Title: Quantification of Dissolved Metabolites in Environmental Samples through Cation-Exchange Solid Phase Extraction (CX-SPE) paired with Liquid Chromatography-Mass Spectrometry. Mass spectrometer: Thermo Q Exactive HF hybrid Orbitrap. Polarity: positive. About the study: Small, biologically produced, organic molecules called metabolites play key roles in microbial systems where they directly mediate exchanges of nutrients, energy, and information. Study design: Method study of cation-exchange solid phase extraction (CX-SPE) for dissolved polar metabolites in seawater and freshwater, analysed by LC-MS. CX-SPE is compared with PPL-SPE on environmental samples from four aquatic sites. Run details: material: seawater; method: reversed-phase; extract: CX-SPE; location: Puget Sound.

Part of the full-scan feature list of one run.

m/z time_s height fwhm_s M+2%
483.097 294 1.2e5 4 -
159.041 294 1.0e5 4 -
152.071 294 9.3e4 4 -
617.186 294 9.1e4 2 -
307.084 294 7.8e4 5 -
298.050 294 7.4e4 4 -
264.049 294 7.2e4 4 -
140.050 294 6.9e4 4 -
283.065 294 6.8e4 4 -
333.119 294 6.8e4 4 -
150.552 295 2.9e5 4 -
296.053 295 2.1e5 4 -
163.579 295 1.7e5 4 -
150.085 295 1.1e5 6 -
390.034 295 1.0e5 5 -
123.097 295 9.5e4 4 -
222.711 295 7.9e4 12 -
300.096 295 7.6e4 4 -
193.131 295 3.2e5 5 -
132.078 295 1.6e5 4 -
190.058 295 9.6e4 9 -
266.058 295 8.3e4 4 -
179.090 295 7.4e4 4 -
178.550 295 9.0e4 4 -
234.158 295 7.6e4 4 -
344.244 296 1.9e5 3 -
172.147 296 1.7e5 5 -
326.085 296 1.5e5 3 -
186.092 296 1.2e5 4 -
218.081 296 8.5e4 8 -
334.202 296 1.6e5 3 -
273.127 297 3.0e5 4 -
250.051 297 1.7e5 5 -
174.538 297 9.1e4 3 -
127.112 297 6.6e4 4 -
274.202 297 1.1e5 2 -
245.096 297 6.6e4 5 -
153.091 297 1.8e5 5 -
188.564 298 3.8e5 12 -
133.065 298 1.8e5 4 -
188.165 298 1.1e5 3 -
149.060 299 2.8e5 4 -
206.082 299 7.6e4 4 -
188.564 300 3.8e5 1 -
158.037 300 7.5e4 4 -
195.066 300 2.5e5 4 -
169.544 300 1.5e5 3 -
250.087 301 8.5e4 3 -
152.107 302 1.8e5 12 -
177.091 302 7.6e4 7 -
188.564 303 3.6e5 2 -
331.210 303 1.4e5 6 -
309.228 303 1.3e5 7 -
263.111 303 9.4e4 3 -
254.118 303 2.7e5 3 -
157.043 304 6.5e4 3 -
188.564 305 3.4e5 2 -
184.133 305 3.0e5 4 -
164.067 306 3.9e5 51 -
139.112 306 1.6e5 8 -
344.244 306 9.2e4 7 -
342.080 306 1.2e5 3 -
230.085 307 1.4e5 4 -
125.096 307 2.3e5 3 -
175.573 307 4.2e5 3 -
309.113 307 3.6e5 3 -
152.017 307 2.1e5 7 -
284.058 307 1.3e5 3 -
211.094 307 9.3e4 3 -
180.034 307 8.3e4 3 -
262.087 307 8.2e4 3 -
198.044 307 6.8e4 3 -
164.067 308 3.4e5 2 -
241.088 308 1.2e5 3 -
202.050 308 1.0e5 3 -
210.205 308 1.9e5 21 -
162.092 308 2.1e5 3 -
188.564 309 4.0e5 10 -
155.053 309 3.0e5 4 -
213.160 309 2.2e5 3 -
379.133 309 1.6e5 2 -
192.066 310 2.0e5 3 -
288.160 310 8.5e4 51 -
212.165 310 8.2e4 3 -
137.060 311 1.1e5 6 -
133.101 311 7.5e4 12 -
156.102 311 9.0e4 4 -
161.060 311 1.2e5 5 -
114.039 312 8.1e4 19 -
471.355 312 1.9e5 2 -
227.176 312 9.9e4 3 -
236.181 312 8.7e4 2 -
147.044 313 1.4e5 5 -
344.244 313 1.0e5 3 -
231.048 313 1.2e5 3 -
161.565 313 1.1e5 3 -
324.124 313 8.8e4 3 -
198.059 315 8.7e4 4 -
222.076 315 1.1e5 3 -
227.983 315 8.1e4 183 -
179.107 315 3.9e5 4 -
245.068 316 1.0e5 3 -
350.083 316 2.5e5 3 -
211.079 316 1.3e5 3 -
192.066 316 1.4e5 3 -
184.134 317 2.3e5 4 -
202.144 317 1.3e5 3 -
175.076 317 9.9e4 4 -
188.564 318 3.9e5 3 -
238.181 318 7.6e4 3 -
316.155 318 7.8e4 22 -
156.060 319 8.8e4 2 -
177.091 319 8.0e4 6 -
211.097 319 3.4e5 3 -
256.155 319 1.8e5 3 -
105.034 319 1.6e5 3 -
244.134 319 7.7e4 64 -
183.989 319 6.8e4 3 -
245.067 320 1.1e5 3 -
350.083 320 2.6e5 3 -
198.005 320 1.3e5 3 -
224.554 321 6.9e4 3 -
181.122 321 8.5e4 6 -
180.092 321 7.9e4 3 -
235.076 321 2.0e5 3 -
300.112 321 1.9e5 3 -
202.180 321 1.1e5 3 -
168.584 321 7.3e4 3 -
295.133 321 6.8e4 3 -
121.102 322 2.7e5 3 -
221.060 322 1.6e5 4 -
159.578 322 2.2e5 3 -
97.065 322 9.8e4 7 -
363.238 323 1.2e5 3 -
188.564 323 4.5e5 7 -
156.991 323 1.7e5 161 -
123.097 323 8.3e4 3 -
463.230 323 8.8e4 2 -
162.091 323 7.6e4 5 -
186.019 323 7.1e4 49 -
192.102 324 7.1e4 3 -
192.066 324 1.1e5 3 -
167.070 325 8.0e4 4 -
191.164 325 3.7e5 4 -
213.146 325 2.7e5 4 -
236.222 325 1.7e5 4 -
373.234 326 2.9e5 2 -
353.125 326 2.2e5 3 -
344.096 326 7.8e4 2 -
145.065 326 6.8e4 4 -
383.128 327 7.3e4 2 -
188.564 328 3.9e5 3 -
188.128 328 1.1e5 4 -
246.080 328 8.5e4 4 -
184.134 330 2.9e5 4 -
197.066 330 1.1e5 3 -
176.552 330 1.8e5 3 -
363.238 330 1.1e5 3 -
185.558 330 1.1e5 4 -
329.081 330 7.9e4 4 -
164.071 330 7.3e4 3 -
183.989 330 7.0e4 8 -
188.564 331 3.9e5 2 -
328.101 331 2.6e5 3 -
105.034 331 1.8e5 4 -
175.076 331 4.6e5 3 -
147.081 331 1.3e5 3 -
215.128 331 9.7e4 3 -
260.186 331 7.5e4 3 -
193.086 331 7.2e4 2 -
163.076 332 3.0e5 4 -
161.060 332 2.0e5 5 -
181.086 332 8.4e4 4 -
162.555 332 6.6e4 3 -
188.564 332 3.7e5 6 -
155.107 332 3.2e5 4 -
102.533 332 2.9e5 47 -
167.576 332 2.2e5 3 -
228.139 332 1.1e5 55 -
293.118 332 8.7e4 3 -
147.062 332 6.8e4 3 -
232.155 332 1.3e5 61 -
254.137 332 7.0e4 45 -
109.102 334 1.4e5 6 -
143.107 334 7.1e4 6 -
111.021 335 4.0e5 60 -
103.038 335 7.6e4 31 -
240.196 335 7.3e4 4 -
348.217 335 6.9e4 3 -
207.065 335 7.4e4 5 -
177.091 336 2.4e5 4 -
308.129 336 8.4e4 6 -
220.097 336 1.3e5 4 -
296.142 336 1.2e5 2 -
258.149 336 1.5e5 68 -
183.989 336 7.1e4 2 -
314.152 336 6.9e4 2 -
170.064 337 1.1e5 3 -
339.159 337 9.8e4 3 -
209.108 338 1.5e5 65 -
205.565 339 4.0e5 2 -
248.092 339 9.0e4 4 -
138.092 339 8.5e4 7 -
271.077 339 7.8e4 3 -
183.989 339 6.6e4 3 -
188.564 340 3.8e5 9 -
176.554 340 2.1e5 42 -
105.034 340 7.8e4 4 -
162.092 341 3.4e5 4 -
160.076 341 6.6e4 5 -
217.089 341 1.4e5 15 -
183.989 341 6.9e4 5 -
219.102 341 6.7e4 4 -
158.986 342 6.9e4 221 -
468.091 342 1.0e5 3 -
427.064 342 9.5e4 3 -
205.144 342 9.1e4 3 -
453.345 343 1.3e5 3 -
255.102 343 1.0e5 3 -
173.165 343 7.7e4 3 -
189.091 343 1.0e5 5 -
253.050 344 2.0e5 2 -
123.117 345 9.1e4 6 -
183.138 345 1.4e5 3 -
208.097 345 8.9e4 3 -
312.160 345 8.0e4 3 -
229.144 345 6.7e4 2 -
346.175 346 1.1e5 3 -
188.128 346 1.6e5 3 -
139.112 347 2.8e5 7 -
124.112 347 2.4e5 3 -
151.112 347 2.2e5 5 -
121.102 347 8.0e4 8 -
183.989 347 6.7e4 2 -
109.065 347 3.1e5 5 -
207.066 347 2.6e5 3 -
166.123 347 1.5e5 9 -
213.113 348 7.4e4 3 -
184.003 349 1.3e5 167 -
117.070 349 1.0e5 4 -
363.238 349 6.6e4 3 -
183.989 349 6.6e4 3 -
261.113 350 1.6e5 3 -
255.066 350 8.4e4 4 -
188.564 350 4.2e5 6 -
155.994 351 1.4e5 249 -
421.093 351 8.1e4 3 -
218.157 351 1.3e5 80 -
133.101 352 1.0e5 4 -
189.055 352 7.8e4 3 -
284.129 353 1.1e5 38 -
188.564 353 4.1e5 3 -
174.092 354 1.6e5 4 -
163.076 354 1.2e5 6 -
380.265 354 9.9e4 2 -
180.139 354 9.6e4 7 -
288.217 354 9.0e4 3 -
345.228 354 7.1e4 2 -
183.989 355 6.7e4 4 -
167.107 355 1.3e5 7 -
216.066 355 2.6e5 3 -
229.144 356 1.0e5 3 -
217.089 356 1.5e5 6 -
247.154 356 1.3e5 3 -
221.081 357 1.5e5 5 -
162.092 357 1.9e5 3 -
220.097 357 1.9e5 3 -
442.260 357 1.2e5 2 -
153.128 357 8.4e4 4 -
177.091 358 2.7e5 5 -
205.086 358 8.6e4 8 -
212.165 358 8.3e4 3 -
191.071 359 1.7e5 5 -
188.564 359 3.9e5 8 -
475.326 360 1.4e5 3 -
227.176 360 7.7e4 3 -
172.170 360 7.5e4 4 -
283.166 360 1.8e5 3 -
227.103 360 4.2e5 3 -
305.148 360 1.2e5 3 -
498.402 360 1.1e5 3 -
328.224 361 3.5e5 4 -
281.129 361 9.1e4 3 -
141.030 361 7.8e4 4 -
251.107 361 7.5e4 4 -
189.091 362 7.6e4 6 -
175.076 362 3.9e5 6 -
225.124 363 7.5e4 3 -
226.180 363 7.2e4 2 -
398.106 363 7.1e4 2 -
208.097 363 6.6e4 3 -
171.138 364 8.3e4 7 -
374.160 364 6.5e4 6 -
169.123 364 1.1e5 5 -
162.092 365 1.1e5 3 -
123.117 365 9.3e4 4 -
187.133 365 1.5e5 3 -
217.089 365 1.3e5 4 -
204.139 366 1.8e5 4 -
221.075 366 1.2e5 3 -
209.115 366 7.2e4 3 -
220.097 366 1.2e5 5 -
286.180 366 7.5e4 3 -
366.076 366 7.4e4 3 -
253.191 366 7.1e4 3 -
183.989 367 8.4e4 15 -
164.552 367 1.7e5 3 -
149.060 367 3.8e5 3 -
333.076 367 1.2e5 3 -
217.089 367 1.2e5 5 -
185.066 367 7.3e4 3 -
292.050 367 7.2e4 3 -
287.071 368 2.4e5 3 -
121.029 368 1.2e5 3 -
174.092 368 9.6e4 4 -
328.097 368 7.2e4 3 -
209.060 368 1.2e5 3 -
195.138 368 7.5e4 10 -
312.136 369 1.2e5 2 -
330.147 369 1.1e5 3 -
191.107 369 1.4e5 6 -
213.037 369 1.2e5 3 -
195.084 369 1.9e5 4 -
422.143 370 4.0e5 3 -
163.039 371 1.8e5 4 -
236.165 371 1.4e5 4 -
184.043 371 1.2e5 5 -
217.089 373 1.4e5 3 -
213.091 373 2.4e5 5 -
102.533 373 3.6e5 48 -
421.093 374 4.4e5 3 9
225.095 374 1.0e5 8 -
221.081 374 9.1e4 4 -
233.202 374 1.5e5 31 -
212.128 375 8.3e4 3 -
166.086 375 1.3e5 6 -
111.537 376 8.1e4 148 -
187.076 376 7.5e4 3 -
185.118 377 2.3e5 2 -
323.128 377 2.0e5 3 -
282.102 377 1.7e5 3 -
235.076 377 1.5e5 3 -
217.089 377 1.3e5 3 -
135.081 377 1.3e5 6 -
356.132 377 1.1e5 3 -
203.128 377 4.0e5 3 -
162.068 377 3.5e5 3 -
182.581 377 2.3e5 3 -
139.112 377 2.2e5 3 -
221.060 377 6.8e4 3 -
153.128 378 9.0e4 3 -
121.102 378 8.9e4 4 -
219.102 378 7.6e4 6 -
259.097 378 1.6e5 3 -
209.154 378 9.4e4 4 -
171.138 378 8.8e4 4 -
266.082 378 6.5e4 3 -
219.571 378 1.1e5 3 -
213.999 379 9.2e4 3 -
149.096 379 2.6e5 5 -
272.129 379 6.6e4 6 -
189.091 380 3.8e5 3 -
217.089 380 1.3e5 3 -
216.196 380 7.8e4 3 -
161.096 380 8.3e4 8 -
183.989 380 7.9e4 6 -
207.102 380 7.6e4 4 -
175.076 381 3.9e5 3 -
243.066 381 2.6e5 3 -
225.055 381 2.6e5 3 -
198.149 381 3.5e5 3 -
216.160 381 1.7e5 3 -
193.086 381 8.1e4 3 -
157.123 381 7.5e4 8 -
188.564 381 3.6e5 3 -
345.228 382 4.0e5 3 -
181.090 382 9.1e4 53 -
296.142 382 3.9e5 2 -
180.138 382 1.3e5 5 -
292.134 382 7.2e4 3 -
200.074 382 2.5e5 4 -
195.042 382 6.9e4 3 -
195.084 382 6.8e4 3 -
181.054 383 1.7e5 3 -
255.160 383 1.3e5 4 -
147.081 384 1.8e5 4 -
163.076 384 2.4e5 4 -
177.091 385 2.4e5 3 -
356.132 385 1.0e5 2 -
111.021 385 4.1e5 2 -
199.988 385 3.5e5 78 -
205.086 385 3.3e5 3 -
202.180 385 8.9e4 3 -
184.821 385 7.4e4 2 -
190.980 386 3.7e5 263 -
109.023 386 3.0e5 215 -
199.030 386 3.2e5 202 -
101.985 386 1.4e5 231 -
152.036 386 8.5e4 247 -
168.010 386 8.1e4 167 -
